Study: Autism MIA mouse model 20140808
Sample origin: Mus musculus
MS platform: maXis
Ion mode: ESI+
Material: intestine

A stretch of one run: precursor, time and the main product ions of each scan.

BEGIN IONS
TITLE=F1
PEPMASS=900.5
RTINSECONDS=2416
94.7 25
131.1 25
147.0 40
184.1 26
314.2 27
396.3 23
625.5 30
628.5 23
647.5 32
649.5 27
717.5 100
771.5 33
772.5 25
773.5 30
830.5 54
831.6 32
834.5 45
841.5 27
842.5 27
843.5 26
898.5 29
900.6 63
END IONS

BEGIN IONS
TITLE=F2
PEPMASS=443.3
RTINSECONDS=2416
91.0 27
195.1 21
265.2 24
294.1 30
301.2 19
305.8 18
307.1 16
311.2 15
357.2 20
358.5 21
373.2 39
374.2 21
378.4 18
379.2 25
379.4 17
393.0 26
393.2 20
405.3 22
440.4 17
441.4 26
443.2 24
443.3 100
END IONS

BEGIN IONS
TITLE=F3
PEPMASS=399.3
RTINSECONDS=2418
110.8 4
182.7 34
183.1 10
191.9 18
207.4 25
228.3 40
287.3 18
299.2 20
315.3 4
339.1 34
361.3 33
379.3 19
395.4 29
397.1 17
397.3 30
397.3 23
397.4 29
399.2 21
399.3 24
399.3 100
END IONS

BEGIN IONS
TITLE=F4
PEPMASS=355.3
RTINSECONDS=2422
87.1 21
141.2 25
181.1 18
184.1 25
225.2 27
240.2 18
240.9 28
277.3 18
286.7 18
322.3 12
332.3 18
337.2 17
338.3 13
342.9 20
343.2 23
345.4 12
353.2 24
354.9 26
355.2 21
355.2 40
355.3 100
355.4 17
END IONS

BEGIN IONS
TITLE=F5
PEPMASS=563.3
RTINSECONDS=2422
121.0 28
187.1 40
222.2 29
252.8 28
264.3 26
275.9 28
335.3 25
401.8 49
424.2 27
427.3 42
434.3 29
498.4 25
505.3 27
560.3 29
560.5 52
561.3 31
561.4 77
561.5 25
563.0 25
563.2 34
563.4 100
563.4 29
END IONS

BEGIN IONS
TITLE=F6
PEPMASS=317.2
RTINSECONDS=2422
150.6 15
151.0 20
184.4 20
197.8 20
264.2 31
297.1 32
315.1 28
317.2 26
317.2 100
317.2 24
END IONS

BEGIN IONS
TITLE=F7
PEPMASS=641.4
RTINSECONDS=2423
114.0 21
147.0 23
153.0 23
181.7 22
184.1 24
201.1 22
225.4 25
266.0 23
321.2 18
385.1 21
435.4 37
457.8 27
465.4 37
465.4 37
466.4 60
471.3 22
486.3 24
539.4 25
540.8 20
588.0 27
641.4 100
641.5 27
END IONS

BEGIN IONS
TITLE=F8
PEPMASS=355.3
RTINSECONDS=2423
109.1 20
118.1 15
162.9 15
184.1 29
185.3 13
239.2 15
252.2 25
268.3 19
293.3 21
303.3 17
309.6 15
310.3 17
313.2 27
321.3 20
331.3 20
338.3 32
353.2 17
353.3 30
355.2 35
355.3 100
355.3 20
355.3 17
END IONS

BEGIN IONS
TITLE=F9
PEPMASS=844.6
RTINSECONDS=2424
80.5 38
147.0 78
184.1 100
370.3 34
489.2 34
575.5 37
598.5 50
661.5 62
665.5 38
667.5 42
677.6 34
717.5 34
748.5 36
785.6 36
808.6 48
809.6 50
840.6 46
841.6 43
842.6 71
844.5 55
844.6 42
844.6 80
END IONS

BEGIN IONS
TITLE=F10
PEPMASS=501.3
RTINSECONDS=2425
133.1 22
139.0 18
227.0 29
322.9 20
334.2 20
357.6 13
361.3 19
372.2 26
372.2 21
389.3 16
392.3 21
409.3 16
422.3 19
431.3 15
475.4 17
484.3 21
499.2 17
499.2 20
499.3 18
499.4 23
501.3 15
501.3 100
END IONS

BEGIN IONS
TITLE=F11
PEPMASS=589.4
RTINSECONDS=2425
47.8 22
179.2 21
317.2 16
318.1 23
318.2 17
347.3 24
355.1 16
364.3 19
447.4 23
453.2 18
458.9 15
538.2 17
585.5 15
586.4 15
586.4 29
586.5 20
587.4 25
587.4 37
587.6 17
589.4 34
589.4 100
589.5 23
END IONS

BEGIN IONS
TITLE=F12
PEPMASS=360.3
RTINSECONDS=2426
159.0 27
227.0 47
241.3 16
268.3 28
276.8 12
289.2 26
303.6 3
316.2 9
357.3 7
358.1 26
358.2 18
360.3 100
END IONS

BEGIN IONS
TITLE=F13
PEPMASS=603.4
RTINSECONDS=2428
95.1 54
179.1 44
184.1 39
197.0 41
229.0 48
253.4 47
255.1 49
262.9 42
263.1 38
275.2 41
305.3 34
341.2 41
515.5 34
535.4 38
590.5 39
600.5 52
601.4 34
601.5 49
601.6 46
603.4 100
603.5 44
603.6 37
END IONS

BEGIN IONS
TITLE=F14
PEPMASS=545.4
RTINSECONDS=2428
104.1 33
151.0 23
159.0 17
169.0 23
218.1 16
271.1 25
309.2 21
355.2 19
384.3 24
390.9 21
412.3 18
476.1 21
506.3 22
525.3 20
525.4 18
531.9 16
539.2 25
543.3 18
543.4 25
545.3 34
545.4 100
545.5 38
END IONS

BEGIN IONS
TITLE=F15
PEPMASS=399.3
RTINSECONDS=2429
83.2 18
95.7 3
206.2 17
214.0 20
253.3 16
255.6 15
317.3 21
320.4 3
330.2 18
339.3 17
341.3 23
344.1 15
351.8 3
355.3 16
357.2 21
372.4 21
382.3 16
397.2 23
397.3 6
399.2 18
399.3 16
399.3 100
END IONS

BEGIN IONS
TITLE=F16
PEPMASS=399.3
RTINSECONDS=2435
152.1 49
191.8 53
221.1 7
230.4 47
271.2 50
336.4 39
354.3 24
356.1 33
379.3 92
397.3 41
399.2 30
399.3 100
399.4 28
399.4 42
399.5 10
END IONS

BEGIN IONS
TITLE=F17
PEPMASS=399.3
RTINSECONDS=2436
85.9 3
101.5 18
113.0 21
145.0 24
226.1 29
242.2 19
243.5 14
245.8 9
247.0 30
314.1 21
339.3 32
364.7 3
379.3 26
380.3 17
396.4 23
397.3 26
397.3 16
399.2 22
399.3 100
END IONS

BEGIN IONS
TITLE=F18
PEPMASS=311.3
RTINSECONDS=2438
97.7 32
102.1 12
162.2 5
266.3 23
308.8 24
309.1 19
309.2 22
309.5 25
310.9 24
311.2 25
311.3 100
311.4 16
END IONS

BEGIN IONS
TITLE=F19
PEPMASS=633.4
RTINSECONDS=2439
159.0 24
184.1 20
227.0 23
239.5 22
264.7 18
269.2 19
278.2 18
284.3 22
309.3 21
313.3 21
317.3 17
333.3 18
361.3 16
382.3 18
447.3 16
458.9 17
505.3 16
518.2 19
533.3 19
631.5 31
633.2 19
633.4 100
END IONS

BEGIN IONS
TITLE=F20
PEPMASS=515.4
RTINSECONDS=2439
105.9 10
135.0 16
171.8 25
174.1 12
183.1 18
215.1 16
217.1 15
228.2 20
289.1 19
313.2 12
358.2 18
399.3 16
431.3 9
467.3 12
470.3 12
510.0 9
512.3 14
512.8 31
513.4 23
513.4 15
515.4 100
515.5 9
END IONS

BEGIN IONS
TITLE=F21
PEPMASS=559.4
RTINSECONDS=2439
100.1 24
190.1 20
201.1 18
205.1 22
218.1 16
230.2 27
239.1 18
257.2 28
262.2 19
272.3 15
487.3 26
511.4 21
513.4 20
518.8 20
555.8 18
556.4 26
557.3 15
557.3 19
557.4 20
559.4 100
559.5 16
559.5 16
END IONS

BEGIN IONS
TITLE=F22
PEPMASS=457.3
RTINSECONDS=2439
77.7 6
79.3 32
126.6 5
152.1 7
161.1 35
215.1 8
271.3 27
324.2 27
326.2 31
351.3 17
357.3 22
358.3 38
360.3 30
398.2 28
414.2 32
454.0 14
454.3 33
455.2 22
455.3 14
455.4 39
457.3 100
457.4 38
END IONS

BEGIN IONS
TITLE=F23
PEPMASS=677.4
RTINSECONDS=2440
68.2 6
105.1 7
114.1 6
135.1 11
139.1 11
184.1 14
185.1 6
215.1 6
234.2 7
237.2 6
254.3 6
321.3 8
322.3 6
327.1 7
334.3 6
338.3 100
338.4 7
339.3 18
340.4 9
433.3 6
677.4 42
677.5 13
END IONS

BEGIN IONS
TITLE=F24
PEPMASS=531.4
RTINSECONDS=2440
89.8 11
135.0 12
239.1 9
257.1 8
390.3 12
403.3 11
433.1 13
443.2 10
502.9 12
505.6 9
516.3 9
525.3 9
527.4 9
528.4 20
529.4 14
529.5 10
529.9 13
531.0 12
531.3 10
531.4 100
531.5 11
531.5 8
END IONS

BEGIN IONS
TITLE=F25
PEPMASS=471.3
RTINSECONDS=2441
83.4 14
135.0 20
153.0 20
243.5 14
287.1 22
300.9 15
311.2 21
345.2 19
355.2 9
369.3 13
403.3 9
404.3 14
426.3 10
427.9 12
451.3 14
468.3 11
468.3 12
468.4 8
469.1 11
469.3 26
471.3 100
471.5 10
END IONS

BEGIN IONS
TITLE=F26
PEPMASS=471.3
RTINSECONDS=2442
135.1 12
153.0 16
172.1 18
243.1 10
252.2 22
262.7 18
304.2 17
375.8 13
395.2 11
403.3 14
404.3 16
425.2 10
433.3 9
437.2 14
453.4 15
456.3 19
468.8 19
469.3 30
469.4 24
471.1 11
471.3 13
471.3 100
END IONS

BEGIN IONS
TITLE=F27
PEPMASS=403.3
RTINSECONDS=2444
81.8 4
151.1 30
152.0 8
197.1 26
250.1 24
283.3 20
368.3 32
376.2 19
389.2 24
394.2 37
400.3 25
401.1 15
401.3 23
403.2 39
403.3 100
403.4 27
END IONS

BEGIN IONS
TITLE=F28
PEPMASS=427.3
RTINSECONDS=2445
146.1 16
169.4 23
239.1 18
248.1 14
257.2 13
289.6 11
293.2 16
327.3 14
360.3 16
376.6 15
385.1 12
401.7 15
407.3 9
409.3 12
424.3 8
425.2 20
425.3 12
425.3 19
425.4 19
427.2 51
427.3 100
427.4 9
END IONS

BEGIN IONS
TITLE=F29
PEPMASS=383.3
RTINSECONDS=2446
119.1 9
192.0 2
202.0 10
220.8 14
241.1 9
289.3 9
359.0 11
366.3 12
369.7 3
376.4 5
383.1 8
383.2 11
383.3 100
END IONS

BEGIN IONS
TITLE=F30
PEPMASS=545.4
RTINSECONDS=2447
149.1 22
150.1 22
152.0 27
193.1 21
305.1 16
311.3 17
315.7 20
326.7 15
340.3 19
406.2 31
462.1 26
488.4 22
499.3 18
530.1 40
538.7 20
542.4 17
543.3 16
543.4 29
543.4 26
543.5 17
545.4 100
545.5 24
END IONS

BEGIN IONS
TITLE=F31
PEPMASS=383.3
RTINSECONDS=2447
69.2 9
163.7 5
166.4 8
209.1 8
234.1 9
243.5 8
244.3 8
247.1 4
258.2 8
296.2 5
317.8 8
323.3 12
340.4 9
381.3 9
383.3 100
383.3 13
383.4 8
END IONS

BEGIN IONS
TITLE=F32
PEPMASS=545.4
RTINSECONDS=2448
123.1 41
165.1 18
193.1 11
207.1 29
210.7 20
287.2 31
322.3 26
327.3 20
341.3 26
370.2 14
371.2 24
475.8 29
488.4 14
513.4 29
542.3 23
543.3 36
543.4 44
543.5 15
545.1 21
545.2 17
545.4 100
545.5 29
END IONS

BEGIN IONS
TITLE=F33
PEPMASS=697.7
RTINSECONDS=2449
45.5 8
104.1 6
137.1 6
147.0 6
170.1 7
176.8 6
184.1 14
219.2 6
237.6 7
250.2 8
261.5 6
272.3 6
306.2 6
360.3 100
360.4 10
361.3 34
362.3 9
364.3 7
465.3 7
565.5 6
628.4 6
695.5 6
END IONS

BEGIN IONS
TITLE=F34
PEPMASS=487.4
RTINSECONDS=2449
64.1 10
114.3 7
141.6 9
142.9 9
219.1 7
254.2 6
342.2 12
349.2 6
350.2 8
379.3 9
412.6 9
420.6 9
443.3 8
459.7 8
481.6 7
484.4 7
485.3 13
485.3 17
485.3 13
485.4 9
487.4 100
487.4 13
END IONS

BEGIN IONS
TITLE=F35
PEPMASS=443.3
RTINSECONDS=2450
99.1 43
152.1 40
154.3 23
163.8 31
263.0 33
373.2 24
375.3 26
383.3 45
396.9 15
399.2 25
425.7 34
440.1 24
440.2 26
440.3 19
441.2 23
441.3 48
441.3 26
441.4 30
441.7 15
443.2 38
443.3 100
443.4 15
END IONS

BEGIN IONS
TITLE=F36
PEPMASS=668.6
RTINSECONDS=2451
145.1 22
347.2 29
362.8 17
366.2 18
371.2 20
435.5 26
489.4 14
495.3 14
503.2 15
525.4 20
558.5 16
563.9 28
605.3 14
613.4 16
649.5 14
652.4 15
665.4 20
665.5 21
666.4 36
666.5 18
668.5 16
668.6 100
END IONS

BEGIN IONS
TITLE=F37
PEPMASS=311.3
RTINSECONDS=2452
102.6 41
123.0 33
174.0 35
185.0 23
214.1 24
235.2 23
236.1 23
238.1 33
253.1 29
294.3 31
308.0 5
309.1 30
309.2 23
311.1 38
311.3 100
311.6 16
END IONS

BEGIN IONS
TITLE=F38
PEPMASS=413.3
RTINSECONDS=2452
154.4 26
160.2 20
198.0 27
256.1 24
273.0 26
301.1 25
319.0 4
327.2 28
349.2 36
369.3 23
370.1 33
371.2 30
376.3 24
395.4 14
410.4 21
411.2 26
411.3 26
411.5 22
413.2 32
413.3 100
END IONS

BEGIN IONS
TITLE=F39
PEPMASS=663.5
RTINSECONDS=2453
184.1 11
296.7 11
297.2 13
347.1 16
377.2 13
524.4 12
527.6 11
575.4 11
629.6 11
659.5 14
660.4 14
660.5 13
660.7 16
661.4 13
661.5 16
661.5 14
661.8 17
663.3 11
663.4 12
663.5 100
663.6 23
663.7 11
END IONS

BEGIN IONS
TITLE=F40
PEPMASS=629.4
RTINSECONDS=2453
160.1 26
262.2 32
319.3 21
345.8 28
350.2 26
351.7 34
418.2 30
423.4 24
431.3 32
457.3 26
459.3 23
504.7 28
547.4 26
568.5 23
569.3 36
596.5 24
615.6 33
625.6 27
626.6 22
627.4 28
629.4 100
629.6 23
END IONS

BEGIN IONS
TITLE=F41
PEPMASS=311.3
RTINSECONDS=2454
129.1 39
156.9 5
159.5 24
179.2 18
213.3 27
285.3 41
287.6 33
291.0 23
305.8 8
309.1 28
309.2 21
309.2 39
309.3 11
311.1 33
311.2 37
311.3 100
311.3 14
311.5 22
END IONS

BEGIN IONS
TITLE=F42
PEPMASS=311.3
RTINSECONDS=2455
70.9 12
127.0 7
147.1 11
185.5 8
198.0 7
251.1 9
253.9 15
273.2 9
274.8 14
293.8 4
309.1 11
309.2 19
310.9 8
311.3 100
END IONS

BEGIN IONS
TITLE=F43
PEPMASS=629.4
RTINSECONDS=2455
105.1 26
265.2 18
340.4 18
347.2 19
349.2 28
380.3 26
457.3 24
511.2 28
530.3 21
559.5 26
616.5 23
617.5 22
625.4 19
626.3 33
626.4 33
626.9 27
627.3 22
627.4 22
627.5 23
627.6 22
629.4 100
629.5 25
END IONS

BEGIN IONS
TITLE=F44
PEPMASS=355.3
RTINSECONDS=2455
81.7 22
132.9 14
140.1 13
158.7 15
178.2 17
198.2 19
212.9 15
234.2 19
252.3 13
293.0 21
303.2 18
321.3 19
322.2 16
322.3 14
331.3 37
332.3 15
335.3 21
336.3 15
338.3 18
353.2 17
355.3 100
355.4 18
END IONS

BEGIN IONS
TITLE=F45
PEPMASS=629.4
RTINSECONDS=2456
98.1 25
121.0 31
173.2 37
216.1 23
251.0 27
253.1 46
262.2 23
291.2 35
306.2 44
311.3 42
359.8 33
360.2 31
457.3 25
458.3 31
565.3 40
627.4 39
627.5 31
629.2 37
629.4 100
629.5 28
629.5 31
629.6 28
END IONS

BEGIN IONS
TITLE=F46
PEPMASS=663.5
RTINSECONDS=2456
81.9 9
184.1 12
249.9 9
280.3 10
283.3 10
311.3 11
321.2 14
412.0 9
422.4 10
465.4 10
523.5 9
530.2 11
539.3 9
549.7 9
575.4 10
617.2 9
636.4 9
644.7 11
661.5 46
663.5 100
663.6 15
663.7 12
END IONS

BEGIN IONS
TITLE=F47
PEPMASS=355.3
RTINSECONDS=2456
133.0 20
154.1 22
159.1 16
201.0 21
203.7 19
212.6 17
253.3 18
293.3 20
312.8 16
313.2 17
321.3 17
336.3 21
338.3 22
338.3 34
338.6 20
339.2 19
339.3 38
351.2 19
353.3 20
353.5 16
355.3 100
355.3 24
END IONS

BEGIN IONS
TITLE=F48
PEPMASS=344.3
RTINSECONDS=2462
61.8 25
111.1 25
114.7 29
126.8 16
130.5 25
167.1 30
172.9 21
182.1 21
186.1 27
265.2 9
266.3 17
292.5 18
298.3 23
299.2 43
300.2 22
308.6 29
327.2 21
341.4 19
342.2 37
344.2 16
344.3 100
344.3 24
END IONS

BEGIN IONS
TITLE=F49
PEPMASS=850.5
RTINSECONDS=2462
147.0 57
172.6 33
184.1 55
289.2 39
469.3 37
526.4 33
577.5 33
599.5 35
651.5 34
673.5 34
780.5 44
782.6 39
797.5 47
808.6 51
846.6 35
847.5 40
847.6 32
848.3 32
848.5 100
848.6 66
850.5 33
850.5 88
END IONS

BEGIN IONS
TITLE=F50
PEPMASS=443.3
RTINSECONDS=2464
108.7 7
122.9 7
136.1 7
148.3 12
149.1 12
164.9 9
178.9 8
269.9 9
299.2 7
303.3 10
310.4 7
344.8 7
354.2 7
375.2 7
375.2 17
389.5 12
394.0 8
415.0 13
441.3 13
441.3 9
443.3 100
443.3 27
END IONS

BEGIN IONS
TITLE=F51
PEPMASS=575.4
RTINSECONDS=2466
144.9 8
163.1 11
226.6 9
253.0 12
253.3 10
343.0 8
425.3 8
429.3 8
443.3 8
444.3 8
457.3 7
475.6 7
477.4 8
487.3 7
511.2 10
549.1 8
573.4 8
573.4 9
573.5 8
573.9 12
575.4 100
575.5 19
END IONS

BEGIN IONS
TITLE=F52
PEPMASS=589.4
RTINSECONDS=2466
147.0 8
178.0 9
184.1 11
237.1 15
250.2 11
257.1 11
386.2 11
429.0 9
431.3 14
461.2 10
527.3 15
544.4 11
555.4 17
585.2 9
586.6 10
587.3 17
587.4 14
587.6 15
589.1 13
589.3 12
589.4 100
589.5 16
END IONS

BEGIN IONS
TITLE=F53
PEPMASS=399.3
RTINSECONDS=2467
104.1 23
110.3 19
136.5 25
142.5 21
145.1 24
172.1 17
184.1 19
198.3 25
201.9 22
225.3 29
259.2 21
283.3 27
312.8 25
379.3 38
380.3 18
396.3 17
397.2 20
397.3 28
397.3 23
399.2 18
399.3 22
399.3 100
END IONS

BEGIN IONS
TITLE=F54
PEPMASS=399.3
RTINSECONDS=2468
122.4 19
127.1 20
130.0 15
159.1 16
176.4 16
225.2 13
243.2 17
257.2 20
266.0 15
327.4 23
354.4 19
361.2 16
379.3 26
380.0 19
380.3 16
396.4 13
397.3 18
397.3 13
397.6 21
399.2 12
399.2 15
399.3 100
END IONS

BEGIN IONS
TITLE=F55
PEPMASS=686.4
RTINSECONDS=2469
123.1 13
141.2 13
164.0 12
175.1 15
229.2 19
485.3 13
506.4 14
545.5 11
547.5 14
549.5 12
617.6 15
618.4 14
619.4 15
639.7 14
652.8 13
666.5 13
676.5 14
683.3 12
683.4 12
684.4 21
686.3 12
686.4 100
END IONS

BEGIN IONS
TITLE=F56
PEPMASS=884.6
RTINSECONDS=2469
48.8 31
119.1 35
147.0 88
184.1 31
184.1 40
349.2 33
552.3 33
600.3 37
625.5 34
699.5 36
700.5 38
700.5 55
701.5 41
709.5 32
727.6 54
749.5 42
804.5 42
816.6 61
816.6 39
825.5 41
882.6 61
884.6 100
END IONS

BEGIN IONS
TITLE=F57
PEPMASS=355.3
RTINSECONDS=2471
50.6 34
93.1 39
97.1 34
112.1 35
142.1 37
184.1 34
184.1 43
198.2 33
210.1 52
234.2 32
252.3 40
268.3 33
270.3 32
310.3 43
338.3 68
339.3 52
343.1 37
353.2 42
353.3 52
355.2 36
355.3 100
355.3 32
END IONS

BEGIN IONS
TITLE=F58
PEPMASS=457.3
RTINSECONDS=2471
62.8 3
121.0 18
122.8 27
190.1 23
239.1 16
269.3 19
359.3 17
376.3 7
377.3 20
393.3 19
394.9 3
416.6 3
450.0 9
455.2 13
455.3 19
455.3 17
455.3 13
455.3 18
455.6 15
457.3 19
457.3 100
END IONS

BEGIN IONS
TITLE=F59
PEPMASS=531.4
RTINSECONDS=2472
128.6 11
131.1 20
188.1 18
282.2 8
284.1 15
336.2 21
412.3 14
428.6 15
433.2 21
440.4 12
448.8 6
489.3 10
503.6 12
504.6 19
528.2 13
528.7 9
529.2 7
529.3 13
529.4 19
529.4 9
529.5 14
531.4 100
END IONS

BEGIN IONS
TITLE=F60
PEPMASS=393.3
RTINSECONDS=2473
174.1 8
193.2 25
196.1 39
248.1 24
264.2 19
267.0 28
269.1 19
325.9 4
347.0 14
369.1 21
375.2 22
379.3 25
391.2 22
391.3 26
391.3 21
393.2 39
393.3 100
393.4 33
393.4 8
393.4 14
END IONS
